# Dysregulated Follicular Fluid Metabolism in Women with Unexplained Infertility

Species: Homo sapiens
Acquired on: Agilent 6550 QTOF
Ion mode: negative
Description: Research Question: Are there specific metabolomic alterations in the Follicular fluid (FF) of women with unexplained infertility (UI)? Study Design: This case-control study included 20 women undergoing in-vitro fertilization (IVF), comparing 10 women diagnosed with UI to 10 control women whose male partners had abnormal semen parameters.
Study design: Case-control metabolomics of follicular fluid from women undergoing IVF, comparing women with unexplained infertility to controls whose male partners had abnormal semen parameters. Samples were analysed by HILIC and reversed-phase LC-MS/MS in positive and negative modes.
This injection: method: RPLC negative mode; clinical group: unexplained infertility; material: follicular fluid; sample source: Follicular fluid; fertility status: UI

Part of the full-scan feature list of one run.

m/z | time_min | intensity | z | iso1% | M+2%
192.8911 | 5.41 | 1.1e3 | - | - | -
320.9892 | 5.41 | 1.0e3 | - | - | -
178.9921 | 5.41 | 8.3e2 | - | - | -
164.9949 | 5.41 | 7.4e2 | - | - | -
513.0129 | 5.41 | 5.7e2 | - | - | -
547.0155 | 5.41 | 5.6e2 | - | - | -
515.2852 | 5.41 | 5.1e2 | - | - | -
317.1719 | 5.41 | 3.5e2 | - | - | -
226.8665 | 5.43 | 1.4e3 | - | - | -
322.9902 | 5.43 | 1.2e3 | - | - | -
230.9871 | 5.43 | 1.2e3 | - | - | -
401.0014 | 5.43 | 1.0e3 | - | - | -
291.0050 | 5.43 | 8.4e2 | - | - | -
525.0145 | 5.43 | 5.1e2 | - | - | -
112.9050 | 5.43 | 4.4e2 | - | - | -
421.1394 | 5.45 | 1.7e3 | 1 | 34 | -
408.9959 | 5.45 | 1.1e3 | - | - | -
360.9939 | 5.45 | 1.0e3 | - | - | -
386.9960 | 5.45 | 9.7e2 | - | - | -
414.9926 | 5.45 | 9.6e2 | - | - | -
348.9961 | 5.45 | 9.1e2 | - | - | -
419.0070 | 5.45 | 9.1e2 | - | - | -
138.9197 | 5.45 | 7.8e2 | - | - | -
199.9531 | 5.45 | 6.1e2 | - | - | -
207.0060 | 5.45 | 5.5e2 | - | - | -
408.9009 | 5.45 | 5.2e2 | - | - | -
126.9026 | 5.45 | 3.9e2 | - | - | -
577.0092 | 5.45 | 3.6e2 | - | - | -
314.9047 | 5.45 | 3.0e2 | - | - | -
254.9862 | 5.46 | 1.5e3 | - | - | -
314.9863 | 5.46 | 1.1e3 | - | - | -
492.9983 | 5.46 | 7.6e2 | - | - | -
382.1842 | 5.46 | 3.1e2 | - | - | -
340.9943 | 5.48 | 1.2e3 | - | - | -
222.9941 | 5.48 | 8.4e2 | - | - | -
252.9422 | 5.48 | 7.1e2 | - | - | -
200.9232 | 5.48 | 4.7e2 | - | - | -
545.0212 | 5.48 | 4.5e2 | - | - | -
559.0199 | 5.48 | 4.1e2 | - | - | -
218.9313 | 5.48 | 3.8e2 | - | - | -
171.8320 | 5.48 | 3.3e2 | - | - | -
304.9868 | 5.50 | 1.6e3 | - | - | -
432.0085 | 5.50 | 1.4e3 | - | - | -
362.9970 | 5.50 | 1.3e3 | - | - | -
505.2355 | 5.50 | 1.2e3 | 1 | 31 | -
328.9960 | 5.50 | 1.2e3 | - | - | -
157.9072 | 5.50 | 1.1e3 | - | - | -
412.9958 | 5.50 | 1.0e3 | - | - | -
529.0155 | 5.50 | 7.8e2 | - | - | -
352.0842 | 5.50 | 6.0e2 | - | - | -
194.8881 | 5.50 | 4.7e2 | - | - | -
573.0258 | 5.50 | 4.0e2 | - | - | -
569.0114 | 5.50 | 2.7e2 | - | - | -
244.9828 | 5.53 | 1.0e3 | - | - | -
459.0045 | 5.53 | 9.9e2 | - | - | -
198.9999 | 5.53 | 8.6e2 | - | - | -
487.0092 | 5.53 | 8.6e2 | - | - | -
515.0086 | 5.53 | 8.2e2 | - | - | -
234.9311 | 5.53 | 8.2e2 | - | - | -
423.1379 | 5.53 | 7.8e2 | - | - | -
208.9858 | 5.53 | 7.7e2 | - | - | -
133.8859 | 5.53 | 5.3e2 | - | - | -
178.8807 | 5.53 | 3.6e2 | - | - | -
290.9859 | 5.57 | 1.5e3 | - | - | -
264.9895 | 5.57 | 1.2e3 | - | - | -
332.9924 | 5.57 | 1.2e3 | - | - | -
414.9979 | 5.57 | 1.2e3 | - | - | -
172.9246 | 5.57 | 9.2e2 | - | - | -
489.0046 | 5.57 | 8.0e2 | - | - | -
270.9053 | 5.57 | 5.5e2 | - | - | -
236.8956 | 5.57 | 4.9e2 | - | - | -
263.8512 | 5.57 | 4.8e2 | - | - | -
575.0224 | 5.57 | 4.4e2 | - | - | -
462.1748 | 5.59 | 1.8e3 | 1 | 25 | -
431.0015 | 5.59 | 1.0e3 | - | - | -
236.9919 | 5.59 | 1.0e3 | - | - | -
262.9935 | 5.59 | 8.1e2 | - | - | -
451.0356 | 5.59 | 7.2e2 | - | - | -
143.8655 | 5.59 | 5.8e2 | - | - | -
254.9382 | 5.59 | 4.5e2 | - | - | -
541.0028 | 5.59 | 4.3e2 | - | - | -
264.7796 | 5.59 | 3.8e2 | - | - | -
212.8911 | 5.59 | 3.8e2 | - | - | -
411.0009 | 5.60 | 1.3e3 | - | - | -
278.9868 | 5.60 | 1.2e3 | - | - | -
306.9955 | 5.60 | 1.1e3 | - | - | -
345.1454 | 5.60 | 1.1e3 | - | - | -
140.9170 | 5.60 | 7.4e2 | - | - | -
545.0033 | 5.60 | 4.7e2 | - | - | -
268.7934 | 5.60 | 4.2e2 | - | - | -
161.0013 | 5.60 | 3.5e2 | - | - | -
506.2400 | 5.60 | 2.9e2 | - | - | -
440.9992 | 5.64 | 1.3e3 | - | - | -
296.9954 | 5.64 | 1.2e3 | - | - | -
230.9902 | 5.64 | 1.2e3 | - | - | -
308.9941 | 5.64 | 1.1e3 | - | - | -
364.9950 | 5.64 | 1.1e3 | - | - | -
465.0004 | 5.64 | 1.0e3 | - | - | -
463.0088 | 5.64 | 9.7e2 | - | - | -
457.0024 | 5.64 | 8.7e2 | - | - | -
